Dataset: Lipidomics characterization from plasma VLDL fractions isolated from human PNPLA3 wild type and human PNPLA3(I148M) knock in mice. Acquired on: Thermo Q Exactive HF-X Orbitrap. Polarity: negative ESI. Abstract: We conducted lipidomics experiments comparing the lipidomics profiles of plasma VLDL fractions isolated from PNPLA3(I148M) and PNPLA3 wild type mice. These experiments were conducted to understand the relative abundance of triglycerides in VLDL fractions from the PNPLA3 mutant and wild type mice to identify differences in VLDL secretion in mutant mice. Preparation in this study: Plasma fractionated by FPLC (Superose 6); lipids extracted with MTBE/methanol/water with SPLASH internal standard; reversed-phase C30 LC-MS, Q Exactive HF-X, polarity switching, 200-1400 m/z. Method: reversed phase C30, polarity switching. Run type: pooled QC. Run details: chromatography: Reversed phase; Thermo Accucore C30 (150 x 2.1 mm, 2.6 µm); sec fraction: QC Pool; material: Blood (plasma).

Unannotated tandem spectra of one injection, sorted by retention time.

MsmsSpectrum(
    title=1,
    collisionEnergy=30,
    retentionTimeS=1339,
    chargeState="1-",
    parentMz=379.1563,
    mz_values=[55.052, 115.840, 129.985, 140.007, 162.200, 174.955, 193.902, 205.110, 205.200, 211.946, 211.959, 311.169, 367.784, 372.088],
    intensity_values=[30, 29, 27, 25, 39, 229, 33, 28, 28, 141, 139, 1000, 35, 28]
)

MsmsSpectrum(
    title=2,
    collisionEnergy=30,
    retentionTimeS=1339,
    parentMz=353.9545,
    mz_values=[55.991, 64.037, 106.985, 107.072, 127.151, 140.143, 176.167, 183.864, 217.979, 285.968],
    intensity_values=[32, 34, 135, 34, 32, 32, 34, 40, 1000, 67]
)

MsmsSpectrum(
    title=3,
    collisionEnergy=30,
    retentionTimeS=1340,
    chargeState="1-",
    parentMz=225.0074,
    mz_values=[61.076, 91.064, 173.133, 176.818, 194.122, 194.208, 208.976, 211.185, 225.007],
    intensity_values=[35, 32, 32, 35, 31, 34, 185, 32, 1000]
)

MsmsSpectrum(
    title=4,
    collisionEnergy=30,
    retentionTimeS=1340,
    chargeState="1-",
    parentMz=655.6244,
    mz_values=[91.021, 254.780, 262.885, 262.901, 405.107, 552.381],
    intensity_values=[1000, 574, 550, 537, 732, 637]
)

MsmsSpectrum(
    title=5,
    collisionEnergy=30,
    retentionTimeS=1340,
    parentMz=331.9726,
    mz_values=[50.986, 76.104, 91.984, 112.985, 121.871, 128.009, 157.079, 195.997, 217.979],
    intensity_values=[53, 43, 49, 62, 51, 1000, 54, 74, 359]
)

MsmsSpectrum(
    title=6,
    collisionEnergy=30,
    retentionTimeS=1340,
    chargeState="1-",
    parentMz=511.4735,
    mz_values=[56.910, 59.013, 91.021, 166.892, 246.907, 495.425, 511.472],
    intensity_values=[112, 174, 362, 97, 119, 317, 1000]
)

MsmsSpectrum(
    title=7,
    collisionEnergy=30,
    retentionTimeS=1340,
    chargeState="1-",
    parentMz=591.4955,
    mz_values=[104.997, 119.924, 128.009, 279.855, 367.300],
    intensity_values=[867, 1000, 864, 802, 945]
)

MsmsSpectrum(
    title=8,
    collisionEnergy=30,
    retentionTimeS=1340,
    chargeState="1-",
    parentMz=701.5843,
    mz_values=[50.978, 58.966, 65.038, 68.036, 161.813, 165.803, 177.892, 386.096, 563.815],
    intensity_values=[769, 817, 814, 694, 851, 948, 825, 725, 1000]
)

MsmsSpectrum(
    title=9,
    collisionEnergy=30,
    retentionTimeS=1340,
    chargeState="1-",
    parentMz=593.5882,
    mz_values=[59.013, 91.021, 213.973, 231.258, 333.141, 385.454, 426.025, 473.241, 509.440, 563.575, 593.587],
    intensity_values=[1000, 275, 630, 138, 147, 144, 154, 151, 152, 286, 965]
)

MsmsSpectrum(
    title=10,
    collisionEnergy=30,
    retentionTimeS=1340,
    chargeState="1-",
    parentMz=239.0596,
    mz_values=[52.983, 53.991, 91.021, 102.956, 112.985, 116.000, 154.063, 161.124, 195.138, 223.028, 228.865],
    intensity_values=[23, 24, 74, 439, 39, 31, 49, 26, 150, 1000, 28]
)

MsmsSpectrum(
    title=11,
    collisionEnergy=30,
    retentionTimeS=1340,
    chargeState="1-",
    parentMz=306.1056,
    mz_values=[54.083, 59.056, 61.987, 73.081, 102.956, 112.984, 145.960, 210.249, 210.261, 278.059, 284.028],
    intensity_values=[57, 60, 1000, 62, 250, 63, 54, 137, 963, 72, 58]
)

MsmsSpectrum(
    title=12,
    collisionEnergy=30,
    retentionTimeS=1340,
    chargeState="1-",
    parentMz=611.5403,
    mz_values=[66.995, 91.021, 93.000, 93.017, 106.022, 222.953, 324.881, 501.500, 508.456, 519.513],
    intensity_values=[220, 1000, 210, 771, 220, 223, 233, 236, 264, 938]
)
